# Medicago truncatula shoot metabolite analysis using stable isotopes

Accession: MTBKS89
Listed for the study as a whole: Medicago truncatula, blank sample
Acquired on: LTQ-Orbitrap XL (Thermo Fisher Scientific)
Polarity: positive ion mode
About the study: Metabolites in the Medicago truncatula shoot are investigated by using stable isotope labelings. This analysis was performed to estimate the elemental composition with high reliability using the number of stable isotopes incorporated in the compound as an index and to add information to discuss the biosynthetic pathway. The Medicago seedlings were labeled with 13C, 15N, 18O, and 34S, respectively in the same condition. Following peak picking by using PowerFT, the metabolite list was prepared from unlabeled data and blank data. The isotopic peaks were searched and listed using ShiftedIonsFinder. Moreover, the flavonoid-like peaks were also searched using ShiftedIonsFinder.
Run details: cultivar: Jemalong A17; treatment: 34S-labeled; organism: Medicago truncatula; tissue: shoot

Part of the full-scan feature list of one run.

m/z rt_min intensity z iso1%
225.149 19.76 2.3e6 1 14
409.184 19.76 1.5e6 1 22
370.244 19.92 1.7e6 1 16
342.212 19.92 1.5e6 1 15
347.168 19.96 3.0e6 1 16
607.130 20.13 2.6e6 1 30
508.239 20.13 1.2e6 1 25
335.134 20.17 1.0e6 1 15
370.171 20.17 7.4e5 1 15
528.234 20.42 1.1e6 1 30
345.145 20.52 5.2e6 1 20
363.155 20.52 1.2e6 1 19
385.137 20.52 7.6e5 1 19
414.197 20.58 2.8e6 1 19
379.160 20.58 2.0e6 1 17
323.097 20.58 1.6e6 1 14
419.153 20.58 1.3e6 1 17
340.160 20.67 1.2e6 1 13
345.144 20.74 1.2e6 - -
363.155 20.77 1.1e6 1 19
681.277 20.84 8.1e6 1 36
514.219 20.87 1.5e6 1 29
445.134 20.94 9.5e5 1 22
473.202 21.05 1.9e6 1 24
403.208 21.13 7.5e5 1 21
385.186 21.15 1.8e6 1 20
332.153 21.15 1.4e6 1 16
492.244 21.21 2.2e7 1 24
209.154 21.21 1.6e7 1 14
497.200 21.21 8.4e6 1 25
966.454 21.21 6.6e6 1 50
475.218 21.21 4.2e6 1 23
257.086 21.21 2.9e6 2 22
971.410 21.21 2.8e6 1 48
457.207 21.21 1.8e6 1 22
494.191 21.21 1.8e6 2 55
520.276 21.21 1.0e6 1 21
731.296 21.21 9.4e5 2 72
352.160 21.32 1.1e6 1 16
393.176 21.42 5.4e6 1 18
415.157 21.42 1.8e6 1 19
375.165 21.42 1.2e6 1 16
249.060 21.42 1.2e6 1 9
410.202 21.42 9.3e5 1 20
360.129 21.55 1.7e6 1 15
473.202 21.55 1.2e6 1 25
624.286 21.59 1.3e6 1 30
681.277 21.62 9.8e5 1 34
252.087 21.65 4.8e6 1 13
526.219 21.65 2.6e6 1 31
514.219 21.69 1.5e6 1 30
221.117 21.69 1.2e6 1 13
418.207 21.69 1.0e6 1 22
383.170 21.69 9.6e5 1 20
347.168 21.71 1.7e6 1 14
665.282 21.71 1.4e6 1 35
333.167 21.77 1.7e6 1 17
364.197 21.77 7.5e5 1 17
321.145 21.80 3.2e6 1 18
295.093 21.80 1.5e6 1 13
431.097 21.89 3.8e6 1 23
683.293 21.89 1.0e6 1 36
616.281 22.00 1.6e6 1 28
492.244 22.04 7.4e5 1 24
503.249 22.11 6.4e6 1 26
525.231 22.11 1.2e6 1 26
433.168 22.14 8.4e5 1 17
431.097 22.17 4.2e6 1 23
395.191 22.23 5.5e6 1 19
412.218 22.23 1.7e6 1 19
417.173 22.23 1.7e6 1 18
377.181 22.23 1.4e6 1 20
321.145 22.30 2.1e6 1 18
374.145 22.30 1.8e6 1 16
623.124 22.36 4.1e6 1 29
697.272 22.46 8.9e5 1 39
505.264 22.54 3.5e6 1 27
183.186 22.68 1.2e6 - -
252.087 22.72 1.3e6 1 12
183.186 22.75 5.2e6 1 12
542.214 22.89 1.8e6 1 29
393.176 22.92 5.4e6 1 18
410.202 22.92 5.1e6 1 20
415.158 22.92 3.4e6 1 18
476.192 22.94 7.8e5 1 28
469.265 22.98 6.0e6 1 23
413.202 22.98 3.2e6 1 18
486.291 22.98 2.0e6 1 21
471.186 22.98 1.6e6 - -
491.247 22.98 1.4e6 1 23
251.149 22.98 1.3e6 1 13
345.145 23.11 8.5e5 1 21
182.190 23.11 8.1e5 1 13
393.176 23.15 6.5e6 1 18
410.202 23.15 4.3e6 1 18
415.158 23.15 2.5e6 1 19
216.065 23.15 7.4e5 2 18
526.219 23.17 8.2e5 1 33
649.287 23.23 9.1e5 1 38
783.177 23.34 4.1e6 1 41
503.119 23.37 1.2e6 1 24
415.160 23.40 1.7e6 1 19
433.171 23.40 1.0e6 1 21
436.218 23.43 2.1e6 1 20
371.206 23.43 1.7e6 1 21
667.298 23.43 1.3e6 1 34
305.150 23.46 2.5e6 1 19
365.171 23.53 1.0e6 1 20
695.293 23.56 6.1e6 1 38
441.173 23.59 1.6e6 1 21
419.191 23.59 1.1e6 1 20
249.061 23.59 8.3e5 1 13
186.956 23.62 8.7e5 - -
415.160 23.65 1.7e6 1 21
450.197 23.65 1.5e6 1 19
554.187 23.65 1.2e6 1 27
537.161 23.65 9.3e5 1 29
291.098 23.71 1.3e7 1 15
323.207 23.71 1.5e6 1 16
313.080 23.71 1.2e6 1 16
267.144 23.71 7.8e5 1 13
562.192 23.75 9.0e5 1 30
975.204 23.78 2.9e6 1 49
945.193 23.81 1.9e6 1 45
388.160 24.11 2.0e6 1 19
476.249 24.11 1.9e6 1 24
481.205 24.11 9.4e5 1 24
665.282 24.18 2.1e6 1 37
335.160 24.18 8.5e5 1 19
289.165 24.21 1.9e6 1 16
311.146 24.21 9.1e5 1 14
793.314 24.40 1.0e6 2 81
555.265 24.40 9.9e5 1 27
647.271 24.40 8.6e5 1 41
526.218 24.50 8.3e6 1 30
1253.579 24.50 1.6e6 1 68
447.092 24.50 1.2e6 1 23
1385.621 24.53 3.6e6 1 72
712.288 24.57 2.6e6 2 74
1402.649 24.57 7.9e5 1 77
488.270 24.64 9.4e5 - -
555.265 24.75 5.5e6 1 25
572.292 24.75 5.2e6 1 27
409.207 24.75 3.0e6 1 19
353.144 24.75 2.8e6 1 16
499.203 24.75 2.3e6 1 23
577.247 24.75 1.9e6 1 27
297.110 24.75 1.4e6 2 31
563.140 24.75 1.1e6 1 32
335.134 24.75 1.0e6 1 14
1121.574 24.82 1.3e6 1 60
447.093 24.82 1.0e6 1 20
457.207 24.85 1.4e7 1 24
479.189 24.85 2.0e6 1 24
719.278 24.85 1.3e6 2 72
1399.602 24.85 1.1e6 1 68
248.081 24.85 8.5e5 2 25
1267.560 24.85 8.3e5 1 73
439.196 24.89 8.7e5 1 25
1253.579 24.92 3.5e6 1 66
646.267 24.92 1.1e6 2 67
1385.621 25.04 2.3e6 1 72
712.288 25.04 1.7e6 2 71
1121.537 25.04 1.6e6 1 56
829.182 25.08 3.0e6 1 41
1135.516 25.15 1.7e6 1 57
1267.559 25.15 1.3e6 1 64
653.257 25.15 1.2e6 2 64
457.207 25.22 6.0e6 - -
479.189 25.22 1.2e6 1 23
266.102 25.22 1.1e6 1 14
1121.538 25.26 1.1e6 1 58
1253.579 25.30 4.8e6 1 72
646.267 25.30 1.9e6 2 68
1270.607 25.30 8.4e5 1 66
1105.507 25.30 8.0e5 1 59
459.223 25.33 2.5e6 1 25
1237.549 25.33 8.4e5 1 61
769.161 25.37 5.1e6 1 39
799.172 25.40 1.5e7 1 43
1135.517 25.40 1.7e6 1 54
1223.569 25.49 2.1e6 1 64
1091.527 25.49 1.8e6 1 58
1240.596 25.49 9.1e5 1 54
631.262 25.49 8.8e5 2 64
1121.538 25.53 2.5e6 1 58
631.296 25.53 2.2e6 2 69
375.165 25.53 1.4e6 1 19
392.192 25.53 1.2e6 1 20
397.147 25.53 8.6e5 1 15
1261.585 25.57 1.0e6 1 74
417.130 25.64 1.1e6 1 22
973.465 25.66 1.3e6 1 46
1105.508 25.66 1.3e6 1 58
572.231 25.66 9.0e5 2 60
695.365 25.66 8.1e5 1 35
1123.540 25.66 7.7e5 1 31
409.207 25.69 2.8e7 1 20
353.144 25.69 2.3e7 1 16
335.134 25.69 6.9e6 1 15
224.081 25.69 2.7e6 2 20
454.265 25.69 1.6e6 1 19
317.123 25.69 8.4e5 1 17
426.234 25.71 1.6e7 1 21
431.189 25.71 8.8e6 1 20
834.434 25.71 2.8e6 1 42
839.389 25.71 1.7e6 1 38
428.181 25.71 1.3e6 2 48
1091.527 25.84 1.1e7 1 57
959.485 25.84 6.6e6 1 54
1108.553 25.84 3.6e6 1 54
813.427 25.84 2.0e6 1 44
565.241 25.88 2.9e6 2 59
1113.509 25.88 1.1e6 1 61
929.475 25.88 1.0e6 1 45
973.464 25.95 7.8e5 1 47
990.491 25.99 8.8e5 1 49
769.161 26.03 1.4e6 1 40
647.271 26.07 8.5e5 1 35
163.133 26.11 9.9e5 1 9
959.484 26.15 1.1e7 1 53
519.332 26.15 4.7e6 1 32
976.511 26.15 3.1e6 1 51
827.442 26.15 2.4e6 1 45
797.432 26.15 1.7e6 1 46
473.326 26.15 1.6e6 1 34
813.427 26.15 1.5e6 1 44
665.390 26.15 1.5e6 1 40
501.321 26.15 1.2e6 1 32
981.467 26.15 1.2e6 1 48
499.220 26.15 9.5e5 2 45
681.385 26.15 8.9e5 1 38
651.374 26.15 7.9e5 1 38
799.172 26.27 2.7e6 1 40
526.219 26.27 2.2e6 1 30
649.287 26.27 1.4e6 1 40
987.479 26.37 4.5e6 1 53
1004.506 26.37 1.6e6 1 48
513.217 26.37 1.1e6 2 49
825.427 26.37 1.1e6 1 46
631.276 26.49 2.4e6 1 41
478.192 26.49 1.1e6 1 22
461.166 26.49 8.2e5 1 22
647.271 26.60 2.7e6 1 40
500.270 26.69 5.4e6 1 24
505.226 26.69 3.0e6 1 24
483.244 26.69 1.2e6 1 21
1105.543 26.76 1.5e6 1 55
975.516 26.84 2.3e6 1 54
588.286 26.84 1.8e6 1 23
547.145 26.87 4.3e6 1 29
485.311 26.87 1.1e6 1 29
582.182 26.87 7.8e5 1 29
1221.553 27.06 2.5e6 1 60
1089.511 27.06 2.4e6 1 58
1238.579 27.06 2.3e6 1 60
630.254 27.06 2.0e6 2 68
957.469 27.06 1.3e6 1 52
503.337 27.06 1.1e6 1 31
679.369 27.06 8.2e5 1 39
825.427 27.06 7.8e5 1 45
457.331 27.06 7.7e5 1 35
799.172 27.13 7.7e5 1 38
1075.532 27.17 8.3e5 1 53
500.270 27.30 7.7e5 1 19
547.145 27.45 1.2e6 1 26
1089.511 27.53 4.0e6 1 59
1106.537 27.53 3.7e6 1 57
957.469 27.53 2.6e6 1 52
503.337 27.53 1.7e6 1 31
679.369 27.53 1.5e6 1 39
825.427 27.53 1.5e6 1 48
517.134 27.53 1.4e6 1 25
457.331 27.53 1.4e6 1 32
584.746 27.53 1.3e6 2 60
1111.493 27.53 1.3e6 1 56
564.233 27.53 1.2e6 2 64
557.243 27.65 7.4e5 2 54
1075.532 27.70 1.3e6 1 55
1092.558 27.70 8.0e5 1 57
611.304 27.77 1.5e6 1 32
606.349 27.77 1.2e6 1 33
571.311 27.81 7.0e6 1 32
457.331 27.84 4.6e6 1 30
503.337 27.84 4.4e6 1 33
679.369 27.84 4.4e6 1 41
974.496 27.84 4.2e6 1 53
957.469 27.84 4.0e6 1 52
825.427 27.84 2.7e6 1 47
979.451 27.84 1.6e6 1 48
661.358 27.84 1.1e6 1 41
811.411 27.84 9.7e5 1 46
383.149 27.84 9.7e5 1 26
518.725 27.84 8.4e5 2 55
615.353 27.84 8.3e5 1 34
976.443 27.84 7.9e5 2 87
498.212 27.88 1.3e6 2 52
631.277 27.88 1.2e6 1 33
973.500 27.99 3.5e6 - -
943.490 27.99 8.9e5 1 54
985.464 28.10 2.2e6 1 53
1002.491 28.10 7.8e5 1 52
959.521 28.15 1.3e6 1 53
255.065 28.22 1.1e6 1 16
971.485 28.22 9.3e5 1 54
552.208 28.40 1.1e6 1 29
661.287 28.46 7.5e6 1 39
442.228 28.48 1.1e7 1 21
447.184 28.48 5.0e6 1 19
351.129 28.48 9.2e5 1 15
249.060 28.48 8.4e5 1 8
827.443 28.61 8.9e5 1 49
633.292 28.71 2.1e6 1 38
1117.542 28.98 8.5e5 1 61
171.149 29.43 2.6e6 1 9
481.264 29.63 1.5e6 1 24
498.291 29.63 1.2e6 1 25
425.202 29.63 7.4e5 1 19
552.198 29.86 1.2e6 1 33
1099.531 29.90 2.4e6 1 60
959.521 29.98 4.4e6 1 54
420.223 29.98 8.1e5 1 22
396.223 30.02 9.7e5 1 17
953.474 30.77 1.5e6 1 53
470.260 30.96 7.8e5 1 22
631.276 31.00 2.4e6 1 37
957.505 31.22 7.3e5 1 51
470.260 31.30 1.7e6 1 22
1087.568 31.76 8.3e5 1 66
1083.537 31.88 8.9e5 1 59
484.275 32.13 1.2e7 1 24
489.231 32.13 3.9e6 1 23
950.517 32.13 8.4e5 1 49
269.045 32.22 7.5e5 1 16
795.453 32.72 1.1e6 1 50
484.275 32.99 1.1e6 1 22
1067.539 33.18 7.8e5 1 60
1045.557 33.22 1.1e7 1 57
562.769 33.22 9.8e5 2 61
316.284 33.25 3.6e6 1 18
943.526 33.47 1.6e7 1 54
965.508 33.47 1.4e6 1 51
511.754 33.47 1.0e6 2 49
1045.557 33.97 1.4e6 1 61
1131.558 34.32 1.2e6 1 62
318.300 34.40 1.2e6 1 19
1029.526 34.75 2.7e6 1 56
941.510 34.90 2.4e6 1 54
299.091 35.06 8.2e5 1 18
199.180 35.33 4.1e6 1 12
301.071 35.40 1.1e6 1 15
1070.059 35.52 4.0e6 1 33
118.840 35.73 2.9e6 - -
118.951 35.73 1.4e6 - -
118.840 35.77 2.8e6 - -
1069.557 35.80 4.7e7 1 61
574.769 35.80 1.2e6 2 68
923.500 35.80 1.0e6 1 56
118.840 35.87 2.1e6 - -
118.951 35.87 1.7e6 - -
1091.539 35.87 1.2e6 1 58
496.340 35.94 1.6e6 1 27
271.188 36.42 1.8e6 1 15
249.206 36.45 2.1e6 1 14
694.401 36.53 8.5e5 1 35
677.374 36.53 8.3e5 1 36
387.180 36.56 7.2e6 1 25
404.207 36.56 6.8e6 1 25
432.238 36.56 3.9e6 1 26
409.162 36.56 3.0e6 1 24
790.380 36.56 1.5e6 1 49
795.335 36.56 1.1e6 1 44
1155.557 37.15 8.1e6 1 64
923.500 37.65 2.8e6 1 53
476.277 37.91 1.3e6 1 25
315.086 39.45 8.5e5 1 20
518.324 40.31 2.1e6 1 27
599.410 40.31 1.2e6 1 40
478.293 40.41 2.4e6 1 24
497.311 40.86 1.4e6 1 31
532.348 40.86 9.5e5 1 30
358.368 41.03 8.7e5 1 24
478.293 41.20 1.3e6 1 26
518.324 41.23 1.6e6 1 27
374.363 41.36 1.2e6 1 24
170.097 41.81 9.4e5 1 14
213.149 41.87 1.7e6 1 13
583.415 42.21 3.0e6 1 45
454.293 43.76 2.5e6 1 23
520.340 44.22 1.8e6 1 29
660.424 44.45 8.3e5 1 39
338.342 45.29 1.1e6 1 24
520.340 45.79 1.3e6 1 29
937.589 46.36 1.3e6 1 56
595.472 46.42 8.7e5 1 43
775.535 46.45 3.7e6 1 49
613.483 46.48 1.3e7 1 44
954.615 46.48 7.3e6 1 57
758.570 46.48 4.7e6 1 46
959.570 46.48 3.3e6 1 58
